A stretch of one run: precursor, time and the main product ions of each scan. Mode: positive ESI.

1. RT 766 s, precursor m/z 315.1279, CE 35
146.943=3
152.867=5
163.059=4
164.990=5
188.977=7
201.908=2
255.171=6
269.176=3
271.056=2
271.897=3
273.056=10
286.330=61
287.269=15
297.158=100
297.983=3
299.114=3

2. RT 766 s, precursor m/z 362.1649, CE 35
128.976=17
162.811=19
183.091=20
228.864=13
247.079=33
269.886=7
271.184=15
281.215=100
315.333=17
318.048=8
319.275=16
327.076=56
344.357=88

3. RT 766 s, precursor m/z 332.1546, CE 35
115.011=3
118.048=5
129.046=12
152.988=69
165.096=6
169.137=7
170.186=9
170.994=2
176.935=8
183.197=2
204.157=6
205.159=5
217.991=4
227.232=16
232.043=3
235.179=2
255.140=7
257.049=4
268.037=2
272.134=4
284.282=5
285.253=3
286.198=4
288.861=3
295.149=13
297.017=9
314.210=100
315.063=96

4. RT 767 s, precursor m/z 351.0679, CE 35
120.912=28
151.122=9
154.872=9
174.118=10
182.889=18
184.194=14
185.968=25
189.030=85
203.138=18
218.810=64
223.110=32
229.029=23
252.275=41
255.171=30
267.273=22
274.210=24
275.189=18
285.326=22
288.122=34
291.090=40
295.270=28
307.372=42
309.247=10
323.102=57
332.075=100
333.214=71

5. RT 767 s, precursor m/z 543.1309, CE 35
363.074=5
381.126=100

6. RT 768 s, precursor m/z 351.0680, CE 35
107.960=9
126.130=11
131.908=9
189.116=48
198.068=13
219.029=55
246.271=15
260.993=29
263.040=44
281.278=20
282.813=13
288.279=24
289.055=13
319.131=11
322.125=16
333.267=100
349.144=19

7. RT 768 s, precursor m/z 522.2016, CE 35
253.164=4
255.271=5
269.034=8
271.136=4
307.371=10
324.816=100
339.353=15
339.955=6
341.685=3
343.032=16
345.880=3
350.733=25
360.036=6
364.674=3
384.193=5
420.272=6
433.940=6
477.394=10
485.530=7
486.806=30
487.463=9
503.456=16
504.534=82
505.429=3

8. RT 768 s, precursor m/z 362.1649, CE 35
164.980=23
169.961=7
173.175=5
179.949=6
186.840=8
189.936=13
191.007=13
192.221=5
200.120=7
242.144=18
272.255=29
281.143=100
290.343=9
291.208=4
319.189=9
327.050=24
343.410=31
344.272=74
345.102=15

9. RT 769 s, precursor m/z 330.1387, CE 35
114.989=4
155.995=9
258.786=11
276.735=2
284.192=2
294.924=100
311.350=4

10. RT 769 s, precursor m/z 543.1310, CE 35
363.071=3
381.096=100

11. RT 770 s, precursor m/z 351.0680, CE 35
132.175=10
139.910=11
154.054=31
188.143=20
203.110=26
213.013=6
219.059=11
228.059=17
231.020=9
260.295=42
270.137=14
275.004=19
304.682=14
307.115=24
333.024=100

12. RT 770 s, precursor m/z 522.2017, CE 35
255.008=12
288.751=6
312.974=22
325.159=88
341.003=9
342.266=71
343.061=91
359.773=44
365.317=17
410.387=6
486.013=6
486.795=91
501.680=7
503.305=21
504.127=100
504.994=23
506.041=15

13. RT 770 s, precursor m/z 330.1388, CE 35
114.966=3
156.040=11
258.226=5
258.912=13
276.777=2
294.882=100
311.768=7
313.171=5

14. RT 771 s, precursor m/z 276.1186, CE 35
129.964=30
146.965=100

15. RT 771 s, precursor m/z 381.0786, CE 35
187.110=2
200.947=95
204.174=21
218.955=100
235.289=10
298.298=3
316.156=3
356.908=5
363.334=3

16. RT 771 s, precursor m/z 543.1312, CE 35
363.156=2
381.176=100

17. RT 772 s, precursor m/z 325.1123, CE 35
144.932=2
162.971=5
212.132=3
268.124=100
269.207=27
270.934=3
288.882=5

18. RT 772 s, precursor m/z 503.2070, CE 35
161.007=100
253.283=2
309.369=2
323.115=3
340.679=3
346.299=4
484.952=4

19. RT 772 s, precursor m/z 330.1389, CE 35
106.042=2
110.095=3
114.998=3
156.120=17
258.103=6
258.910=14
284.186=3
294.876=100
311.322=6

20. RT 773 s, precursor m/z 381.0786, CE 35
201.035=100
204.121=8
205.141=3
218.952=92
235.119=3
320.184=4
363.228=2

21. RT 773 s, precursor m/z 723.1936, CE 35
313.179=19
340.413=41
380.816=100
396.925=17
501.283=19

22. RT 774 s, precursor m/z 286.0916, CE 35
123.974=100

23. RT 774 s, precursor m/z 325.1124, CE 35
126.982=6
145.012=9
162.963=17
212.128=4
253.185=3
258.895=6
268.155=100
269.161=27
270.951=15
288.362=16
288.972=32
306.955=6

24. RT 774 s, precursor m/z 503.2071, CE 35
160.973=100
223.118=4
309.132=14
340.170=3
341.041=5
347.136=5
364.897=2
383.170=5
397.100=2
407.149=2

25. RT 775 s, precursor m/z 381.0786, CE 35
200.963=100
204.022=4
204.895=4
218.910=99
363.112=3

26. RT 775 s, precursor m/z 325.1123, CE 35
97.032=3
126.984=15
144.896=23
162.895=38
212.123=3
216.985=3
223.116=3
229.112=2
247.023=5
252.967=11
258.243=3
258.884=16
268.202=81
269.203=13
271.137=35
288.334=20
288.935=100
307.052=9

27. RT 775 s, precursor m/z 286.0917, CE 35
123.943=100

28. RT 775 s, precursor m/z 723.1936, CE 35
379.712=48
441.030=100

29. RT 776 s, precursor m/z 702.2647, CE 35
369.097=76
525.170=100
540.281=47

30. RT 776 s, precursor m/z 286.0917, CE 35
123.944=100

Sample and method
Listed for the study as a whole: Petroselinum crispum, blank sample
Instrument: LTQ-FT (Thermo Fisher Scientific)
Run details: organism: Petroselinum crispum; treatment: greenhouse grown, 34S labeled; cultivar: Paramount; tissue: shoot
Project: LC-MS analysis of parsley
Accession: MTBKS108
